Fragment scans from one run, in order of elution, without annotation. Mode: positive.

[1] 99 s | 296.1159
182.0093	100
296.1129	23
152.1050	21
169.0765	15
250.1083	13
136.0079	12
195.0986	11
183.0219	10
156.0977	10
175.0645	10
120.0792	9
130.0778	9
187.0300	9
273.8706	8
294.2191	8
217.1235	8
233.0132	8
235.9931	8
285.0706	8
149.0940	7
176.9331	7
137.0030	7

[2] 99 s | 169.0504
169.0500	100
141.0532	35
151.0718	16
126.0322	13
97.0278	7
142.0266	6
158.0842	6
111.0032	6
111.0418	6
136.0452	5
113.0639	5
124.0410	5
141.0881	5
84.9554	4
109.0647	4
141.9692	4
105.0692	4

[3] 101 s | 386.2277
386.2276	100
110.0705	12
340.2236	12
309.0770	10
294.1264	10
91.8635	9
297.1785	8
173.0784	8
197.0939	8
243.0512	8
176.0251	7
274.1264	6
139.0831	6
211.1376	6
340.8415	6
262.8714	6
287.2557	6
365.0287	6
156.0654	5
229.0716	5
308.1175	5
339.2147	5

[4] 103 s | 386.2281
386.2289	100
340.2246	20
156.0752	10
125.1020	7
260.8594	5
139.0085	5
384.2414	5
275.1346	5
213.1264	5
384.1162	5
187.1130	5
347.1815	5
164.0562	5
322.2048	5
235.0676	4
348.1049	4
295.9478	4
110.0702	4
288.0593	4
331.1966	4
368.1631	4
375.0936	4

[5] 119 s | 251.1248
251.1271	100
217.2002	6
173.0722	5
97.0220	5
105.0361	5
117.0564	5
136.0668	5
215.0174	5
123.0803	5
226.9043	5
107.0191	4
168.9345	4
166.0868	4
145.1037	4
233.2128	4
107.0484	4
163.1234	4
175.0349	4
205.0994	4
249.1607	4
85.0652	3
164.1105	3

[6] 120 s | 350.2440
350.2451	100
206.1159	77
207.1196	11
128.1060	9
154.0580	8
91.0552	8
181.0916	7
186.0871	6
282.0739	6
327.1643	6
206.0601	6
270.0805	6
275.1251	5
85.0259	5
195.0517	5
200.0948	5
206.0890	5
244.0616	5
169.0563	5
189.1397	5
220.0123	5
273.0709	5

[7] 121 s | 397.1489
397.1522	100
209.0786	65
361.1992	19
395.1581	17
84.0827	16
185.0798	15
179.0025	14
395.2243	12
155.0719	12
317.1418	11
277.0301	11
259.0590	10
167.0639	10
245.0562	9
298.1115	9
235.0922	9
375.1266	9
126.1117	8
157.1001	8
251.1605	8
253.1019	8
395.1973	8

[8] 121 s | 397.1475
397.1474	100
209.0769	30
215.0266	18
235.0930	14
124.9988	12
363.1407	12
149.0608	12
234.0809	11
296.1555	11
282.0269	11
303.1474	11
352.1454	10
352.0515	10
250.1698	10
207.0791	10
256.0835	10
155.0663	9
209.1192	9
230.0903	9
252.8650	9
137.0698	9
167.0404	9

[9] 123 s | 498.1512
185.0811	100
498.1482	25
153.0535	14
209.0819	14
227.0920	12
317.1224	8
125.0585	8
170.0578	8
347.1375	7
317.0891	6
453.1346	6
133.0474	6
281.1054	5
186.0814	5
97.0268	5
115.0399	4
223.0609	4
154.0640	4
87.0442	3
282.1071	3
299.1152	3
251.1303	3

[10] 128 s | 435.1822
435.1781	100
433.2298	20
137.0600	16
389.9329	14
305.1009	13
196.0732	12
273.1321	12
183.0362	11
251.1133	11
265.1599	11
135.0905	10
179.0873	10
86.0940	10
153.0565	10
189.0584	10
433.1572	10
374.0555	9
211.1143	9
254.1088	9
320.1342	9
323.0074	9
334.0833	9

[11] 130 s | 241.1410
241.1427	100
197.1259	5
223.1359	4
225.1420	4
196.0977	3
219.0781	3
229.0885	3
95.0679	3
146.0044	3
216.0277	3
89.0613	3
121.1024	3
178.1027	3
93.0707	3
135.0800	3
197.0858	3
223.1760	3
224.1161	3
232.0869	3
222.0246	3
230.2133	3
81.0712	3

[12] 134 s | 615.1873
337.1037	100
338.1105	22
301.0712	11
339.1119	8
261.0670	4
250.1182	3
341.1926	3
331.8841	3
409.1777	3
236.1490	3
300.1108	3
227.0870	3
211.0726	3
227.0648	3
337.0301	3
366.1174	3
594.2599	3
129.0574	3
266.0850	3
410.0677	3
462.1145	3
491.1224	3

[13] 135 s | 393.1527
393.1549	100
216.0880	89
300.1110	45
240.0873	37
217.0921	21
246.1033	16
375.1342	13
238.9984	12
361.1299	12
333.1332	11
245.0981	11
149.0266	10
137.1089	9
267.8280	9
116.0689	9
227.0701	9
204.0895	8
279.1271	8
348.1277	8
374.2470	8
187.0729	8
261.0783	8

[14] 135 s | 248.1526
225.0901	100
248.1529	85
229.2031	41
155.1180	36
119.0489	18
227.1462	16
112.1113	15
226.0963	12
129.1364	9
179.0841	9
225.0517	8
229.1460	7
207.0261	7
210.0634	6
212.1799	6
230.2037	6
239.1014	5
163.0363	5
197.1252	5
113.0692	5
156.1214	5
199.0707	5

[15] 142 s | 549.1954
337.1026	100
549.1916	83
338.1044	51
365.1352	34
387.1436	22
233.0774	16
235.0606	14
189.0541	14
321.1105	13
339.1091	12
358.1145	12
295.0990	11
307.1203	10
249.1153	9
547.1567	9
280.1498	9
454.1302	9
411.0139	9
420.1582	9
239.1242	9
95.0083	8
137.0591	8

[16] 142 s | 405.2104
405.2134	100
347.1639	55
348.1732	18
403.1870	11
339.1664	10
324.1935	10
307.1355	9
163.0777	9
267.1268	8
215.0991	8
157.0125	7
271.1613	7
302.1210	7
313.9502	7
243.1099	7
216.1626	7
249.1158	7
257.0694	7
259.1135	7
375.1057	7
189.0401	7
258.1465	7

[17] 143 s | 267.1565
267.1583	100
197.0060	4
178.0630	4
143.1067	3
195.1000	3
193.1308	3
178.0889	3
87.0985	3
137.0445	3
227.1201	3
154.1034	3
121.0665	3
161.0972	3
187.0314	3
112.0994	2
177.0586	2
249.1031	2
95.0863	2
86.0630	2
185.0650	2
150.0654	2
182.1067	2

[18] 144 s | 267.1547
267.1584	100
137.0945	13
251.1467	13
139.0768	11
194.0872	11
187.0988	10
164.1089	10
230.1040	9
114.0505	8
137.1108	8
179.0830	8
192.9713	8
250.1428	8
182.1178	7
241.0668	7
252.0988	7
178.0467	7
213.0585	7
265.1422	6
84.9575	6
108.0802	6
142.1223	6

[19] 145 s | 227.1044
227.1047	100
205.0900	14
207.0540	11
161.0670	9
181.0439	6
99.0482	5
165.0942	5
183.0762	5
105.0365	5
126.0433	4
127.0788	4
163.0231	3
147.0226	3
150.0572	3
186.0453	3
151.1163	2
154.0941	2
170.9629	2
139.1230	2
185.0486	2
196.0876	2
208.0599	2

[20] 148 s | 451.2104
449.2137	100
312.8516	64
133.0844	63
207.0956	62
287.0927	62
352.0528	62
449.1429	60
265.1407	58
311.1245	58
181.0541	54
356.0865	53
112.0915	51
347.1673	51
393.2285	50
441.6875	47
279.1147	45
334.2076	45
387.1446	45
235.1106	44
250.1592	44
246.0695	42
291.0850	42

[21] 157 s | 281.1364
281.1352	100
165.0889	11
251.1264	8
123.0433	7
139.0368	7
149.0657	6
265.1646	5
137.0593	5
265.1219	4
197.0494	4
182.1047	4
232.1011	4
123.1189	4
146.0971	4
163.0317	4
263.1614	4
83.0877	3
127.0742	3
177.0476	3
217.0728	3
221.0410	3
192.0968	3

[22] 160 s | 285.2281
112.0863	100
285.2258	78
141.0893	27
283.2129	24
92.0497	19
163.1111	17
156.0137	15
210.0580	15
195.0920	15
157.0182	15
264.0821	14
109.0984	12
169.1290	11
228.0759	11
154.0940	11
107.0458	11
267.1608	11
266.1441	10
173.0936	10
121.0337	9
147.1506	9
179.1181	8

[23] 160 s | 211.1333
149.0592	100
193.1203	55
105.0332	27
125.0592	23
121.0663	19
95.0877	15
81.0703	12
95.0523	9
122.0327	9
153.1259	9
136.9357	8
123.1067	8
177.0985	8
150.0587	8
153.0878	7
77.0376	7
127.0734	7
105.0624	7
126.0570	7
180.0694	7
182.1529	7
185.0729	7

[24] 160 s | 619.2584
619.2603	100
337.1039	25
308.1522	15
349.1072	12
307.1509	11
361.0721	10
385.1820	10
306.1345	9
275.0915	9
191.0883	8
365.1507	8
258.0635	7
165.0652	7
218.9513	7
313.1440	7
616.3107	7
473.1387	6
555.2879	6
617.2368	6
473.1856	6
181.0583	6
287.1489	6

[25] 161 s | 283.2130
283.2135	100
112.0865	82
281.1413	7
113.0887	7
215.0222	5
156.0127	5
123.0427	5
223.0779	4
213.0481	4
281.1819	4
112.0660	3
265.0756	3
265.1112	3
149.0954	3
267.1953	3
274.1445	3
209.0597	3
179.0742	3
111.0798	2
135.0793	2
137.0928	2
207.0990	2

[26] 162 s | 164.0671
164.0668	100
138.0689	3
130.0519	2
105.0329	2
131.0575	2
124.0527	1
117.0442	1

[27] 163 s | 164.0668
164.0671	100
130.0525	1
105.0332	1
138.0687	1
123.0426	1
124.0519	1

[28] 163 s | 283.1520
283.1538	100
123.0394	72
112.0892	27
124.0466	14
183.0967	11
174.0893	10
180.0772	10
167.0634	9
149.1014	9
252.1204	9
221.1677	8
225.1132	8
210.1140	8
204.1095	7
181.0485	7
237.0406	7
172.0821	7
204.0653	7
195.1542	7
236.1421	7
237.0641	7
265.0793	7

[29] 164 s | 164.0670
164.0665	100
105.0336	3
130.0538	3
123.0470	3
129.0454	2
117.0444	1
131.0641	1
133.0540	1
138.0663	1
106.0368	1
160.0772	1
141.1302	1
148.9275	1

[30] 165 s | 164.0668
164.0669	100
105.0353	3
124.0520	3
137.0606	2
138.0690	1
154.0917	1
125.0136	1
152.0502	1
143.0662	1
131.0571	1
138.0484	1
142.0457	1
131.0408	1

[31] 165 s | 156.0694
156.0698	100
130.0716	2
146.0541	2
150.0460	2
144.0640	2
122.0561	1
97.9878	1
93.0734	1
95.0470	1
116.0585	1
132.0734	1
153.0992	1
117.0530	1

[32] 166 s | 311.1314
259.1337	100
311.1333	77
294.1031	25
243.1052	22
282.1022	18
258.1277	18
283.1055	14
142.1219	13
309.1640	11
260.1399	10
279.0816	8
267.0844	8
284.1013	8
293.2246	7
309.2183	7
233.1222	7
232.1107	6
225.0548	6
155.1059	6
293.1778	6
134.1141	5
295.1150	5

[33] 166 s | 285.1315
285.1295	100
112.0864	22
283.2049	14
283.1608	12
105.0359	12
142.0283	11
266.1823	11
165.1313	11
238.0675	11
91.9689	10
277.0901	10
269.1349	9
216.8233	9
223.1292	8
141.1081	8
249.1252	8
265.1513	7
132.9653	7
226.0908	7
282.1092	7
85.0261	7
128.1159	7

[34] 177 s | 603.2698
415.1654	100
263.0807	43
245.0698	31
416.1700	19
227.0604	18
433.1727	7
209.0453	4
281.0923	4
417.1691	3
264.0824	3

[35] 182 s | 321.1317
321.1306	100
319.1523	31
303.1334	22
257.1277	20
304.1169	19
305.1281	14
258.1125	11
163.0280	11
189.1162	9
229.1335	9
189.0448	9
136.0739	8
286.1118	8
304.1920	8
319.1947	7
258.1394	7
277.1337	7
215.0699	6
143.0882	6
164.0525	6
302.1006	6
159.0684	6

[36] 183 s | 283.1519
283.1514	100
265.1274	11
218.1498	8
188.0444	7
105.0139	7
133.0687	6
135.0565	6
213.1454	6
207.0311	6
263.0224	6
281.1273	5
225.1210	5
265.1812	5
281.2291	5
164.1190	5
177.1156	5
77.0357	5
81.0699	5
137.0998	5
270.0217	5
127.0099	4
189.1046	4

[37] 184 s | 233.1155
233.1163	100
209.0706	7
105.0326	4
187.0915	4
169.1230	4
172.0479	3
221.0837	3
159.0672	3
186.1158	3
133.0914	3
178.0383	3
192.0947	3
137.0555	3
164.1146	3
188.1777	3
99.0767	2
132.0829	2
200.1364	2
222.0794	2
83.0454	2
103.0376	2
162.0555	2

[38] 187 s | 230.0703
230.0704	100
105.0333	60
215.0217	35
197.0124	27
149.0595	25
150.0637	18
106.0367	12
179.0018	11
207.0535	7
163.0282	7
160.9906	6
225.0652	6
212.1008	6
181.0369	5
77.0388	3
216.0296	3
95.0483	2
145.0172	2
151.0633	1

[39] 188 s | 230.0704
230.0701	100
105.0332	52
215.0230	32
197.0127	20
150.0625	18
149.0589	16
179.0025	11
207.0541	7
106.0368	7
225.0630	6
181.0380	5
163.0265	5
160.9903	5
212.0997	5
216.0246	3
77.0376	3
198.0158	3
95.0500	2
145.0177	2
151.0641	2
213.1057	1
180.0061	1

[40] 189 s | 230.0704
230.0709	100
105.0329	66
215.0232	41
197.0125	21
149.0590	17
150.0630	13
179.0005	13
106.0362	7
225.0662	7
207.0551	7
163.0278	6
181.0377	6
160.9910	4
212.0988	4
182.0438	2
198.0150	2
77.0391	2
137.0067	1

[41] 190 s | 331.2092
331.2084	100
149.0588	59
105.0340	6
329.1915	5
255.1111	5
230.0717	4
297.2077	4
150.0641	4
301.1148	3
119.0057	3
160.9935	3
99.0437	3
174.0831	2
141.0578	2
213.1094	2
329.1632	2
211.0856	2
226.1064	2
273.1237	2
179.0053	2
232.0564	2
283.1094	2

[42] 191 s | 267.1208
267.1210	100
105.0339	17
120.0798	10
249.1490	10
167.0568	9
215.0214	9
163.0332	8
189.0442	8
133.0896	8
133.0627	8
150.1250	8
238.0964	8
265.1420	8
129.0546	7
195.1380	7
233.1470	7
242.9709	7
167.1084	7
188.1111	6
132.0997	6
179.1930	6
231.1043	6

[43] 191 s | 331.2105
331.2090	100
149.0589	98
105.0342	10
230.0684	8
150.0673	7
329.1935	7
270.0872	4
183.1119	4
184.1187	3
109.1057	3
149.0146	3
160.0639	3
285.0676	3
329.1302	3
298.2383	3
81.0693	3
106.0364	3
159.0939	3
311.0709	2
308.0515	2
177.0677	2
289.1921	2

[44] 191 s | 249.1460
249.1469	100
233.1031	22
215.0206	20
101.0559	15
123.1160	15
243.0998	14
120.0848	14
189.0672	14
241.0362	14
189.0890	13
231.1931	13
137.0826	12
143.0743	12
171.1231	12
195.1513	11
111.0392	11
79.0500	11
226.1245	11
159.0838	10
165.0696	10
228.0768	10
131.0844	10

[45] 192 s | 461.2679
251.1620	100
133.0851	62
89.0597	60
166.0905	24
233.0794	24
188.1024	23
252.1664	19
177.1097	18
144.0759	16
210.1146	14
232.1327	11
199.1246	10
221.1384	10
254.1393	9
461.2717	8
155.0970	6
243.1508	5
393.0388	5
309.1956	5
450.7687	4
234.0844	4
168.1069	4

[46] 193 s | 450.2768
133.0856	100
177.1116	88
89.0603	79
155.0981	44
124.0815	39
80.0545	37
102.0686	30
221.1357	26
233.0771	24
199.1252	23
448.1951	18
424.2182	16
263.0793	14
337.1401	14
163.0776	14
237.1670	14
259.0662	13
243.1527	13
91.0637	12
268.1233	11
249.1517	11
207.0708	11

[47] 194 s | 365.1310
363.2104	100
251.1302	97
363.1870	92
221.1261	83
349.2067	82
203.1081	80
149.0236	57
234.1239	57
293.1386	53
233.1218	51
346.2168	49
243.0995	47
319.1277	46
174.9759	45
207.1391	45
309.1852	45
317.2358	45
165.1279	43
221.0725	43
310.2042	42
341.1511	42
170.0581	41

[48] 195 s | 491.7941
89.0600	100
133.0839	83
483.2824	73
221.1372	35
177.1107	35
188.1044	34
166.0895	32
144.0789	27
276.1595	27
232.1251	26
483.7865	24
210.1156	18
481.3062	17
472.2834	17
263.1388	15
248.1623	13
279.1250	12
251.0711	12
437.2167	12
309.6891	11
222.1425	11
234.0843	11

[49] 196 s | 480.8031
89.0591	100
133.0850	74
461.2851	63
383.1410	40
462.2864	34
479.2586	32
479.2260	29
365.1294	29
177.1107	26
443.2766	25
199.1263	25
472.2933	24
221.1349	21
113.0961	19
188.1019	19
145.1074	19
213.1267	18
166.0923	17
243.1546	17
110.0740	16
278.0925	15
444.2651	15

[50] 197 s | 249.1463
249.1458	100
105.0327	12
215.0242	12
165.0572	8
213.0811	8
129.0512	8
131.0911	8
145.0927	8
220.0914	7
191.9935	7
200.1015	7
219.1223	6
146.0631	6
149.0525	6
143.0469	6
158.0981	5
174.0947	5
197.0108	5
205.0977	5
148.1198	5
162.0968	5
190.0818	5

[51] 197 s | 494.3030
133.0861	100
89.0603	73
177.1125	58
155.0995	35
199.1253	31
102.0656	21
124.0815	21
80.0547	17
146.0930	17
221.1392	16
243.1513	12
134.0894	10
265.1586	10
87.0433	9
175.0955	7
190.1221	7
111.0706	6
196.1293	6
491.2275	6
91.1126	5
184.0753	5
491.2515	5

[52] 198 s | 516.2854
516.2859	100
89.0604	13
133.0862	12
211.1692	11
505.2969	11
513.2693	7
513.7727	7
210.1156	6
144.0758	5
506.2935	5
232.1342	5
514.2856	4
188.1068	4
505.7956	4
177.1133	3
243.1521	3
276.1536	3
320.1837	3
498.1869	3
207.0521	3
305.0942	3
148.0778	3

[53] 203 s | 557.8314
89.0592	100
557.8369	78
199.1269	50
188.1036	46
133.0821	42
549.3218	40
547.3469	35
177.1094	27
298.1706	26
546.8410	25
281.1480	24
125.0990	24
337.0995	23
166.0913	23
555.3379	23
503.8298	23
173.1297	22
276.1479	21
283.1747	21
378.1331	20
321.1219	19
160.0688	18

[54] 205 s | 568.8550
89.0598	100
177.1107	75
133.0852	64
166.0905	46
188.1004	44
276.1529	32
567.3490	30
567.2989	25
144.0747	24
210.1163	22
243.1516	22
568.8549	21
566.3218	20
566.2715	19
566.3570	18
137.0611	17
265.1605	15
457.2570	15
221.1421	15
298.1600	15
397.2482	14
565.3538	14

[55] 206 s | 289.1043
289.1032	100
231.0632	16
166.0842	15
184.0724	14
167.0744	11
117.0697	8
287.2368	8
199.1102	8
161.1390	7
205.0848	7
137.0294	7
245.0642	6
106.0370	6
270.2000	6
124.0747	6
202.0609	6
271.1666	6
287.1569	6
192.0705	6
195.1114	6
113.0552	6
141.0493	6

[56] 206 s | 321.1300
321.1332	100
319.1880	9
319.1539	5
293.0690	5
172.1095	4
217.0774	4
193.0861	3
216.8754	3
238.1641	3
139.1152	3
188.0760	3
286.2096	3
149.0567	3
301.1716	3
160.0739	3
160.1115	3
210.0758	3
244.1117	3
256.1003	3
296.1840	3
79.0529	3
198.0876	3

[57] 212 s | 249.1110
249.1105	100
233.1191	10
159.0042	9
147.1216	7
233.2040	6
238.0445	6
205.1713	6
207.0836	6
220.0967	6
133.0776	5
214.1000	5
115.0015	5
221.1118	5
232.0752	5
163.1037	5
165.1228	5
189.1269	5
216.0828	5
208.9404	5
238.1923	5
241.0374	5
244.1429	5

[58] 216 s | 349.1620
349.1622	100
347.2241	8
303.1957	6
145.0986	5
244.1002	5
303.1347	5
131.0791	5
134.0250	5
149.0580	5
234.0474	5
179.1087	4
206.1245	4
265.8344	4
331.1750	4
247.0817	4
255.1933	4
280.1420	4
213.1504	4
306.2497	4
159.1211	4
161.0916	4
216.0471	4

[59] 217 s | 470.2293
345.1449	100
470.2284	39
346.1494	17
133.0873	7
233.0836	7
467.2704	7
177.1070	5
237.1649	5
467.2122	5
468.2782	5
437.2516	5
180.1007	4
468.3122	4
213.1382	4
284.1371	4
166.0889	4
239.0857	4
253.1849	4
278.1868	4
198.0822	3
209.1252	3
213.1044	3

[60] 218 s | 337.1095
335.1824	100
276.1373	9
208.0948	7
319.1816	5
317.2097	5
321.1734	5
317.1620	4
217.1616	4

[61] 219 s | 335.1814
335.1842	100
150.0634	8
149.0615	6
333.1547	3
161.1328	2
333.2019	2
95.0840	2
121.0523	2
151.0627	1
151.0961	1
165.0898	1
317.2069	1
293.1364	1
324.1250	1
109.0989	1
197.0137	1
298.2154	1
318.7128	1
95.0285	1
249.1139	1
98.1107	1
171.1192	1

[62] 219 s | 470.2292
345.1461	100
470.2270	31
346.1519	19
213.1408	8
317.1519	6
468.2586	6
133.1012	6
138.0530	6
224.1073	5
301.1736	5
451.2134	5
121.1005	4
225.1008	4
266.1139	4
460.2586	4
467.3064	4
159.1190	4
284.1268	4
455.2903	4
166.0506	4
452.2223	4
272.0967	4

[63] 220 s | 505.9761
133.0853	100
177.1104	51
155.1004	47
89.0599	39
102.0682	27
265.1481	25
124.0818	24
87.0466	23
80.0559	20
389.1785	19
503.3330	19
164.1037	18
199.1244	18
293.1701	17
314.1262	16
167.1030	16
169.1063	16
154.0927	15
289.1194	15
504.2921	15
293.1920	14
282.0485	14

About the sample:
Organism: Homo sapiens
Instrument: maXis
Preparation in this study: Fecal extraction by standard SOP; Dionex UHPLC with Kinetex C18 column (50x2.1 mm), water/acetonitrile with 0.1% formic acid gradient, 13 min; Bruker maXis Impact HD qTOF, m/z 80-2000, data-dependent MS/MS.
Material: feces
Study: Danone fermentation study
Keywords: fecal, fermentation, fermented foods
Repository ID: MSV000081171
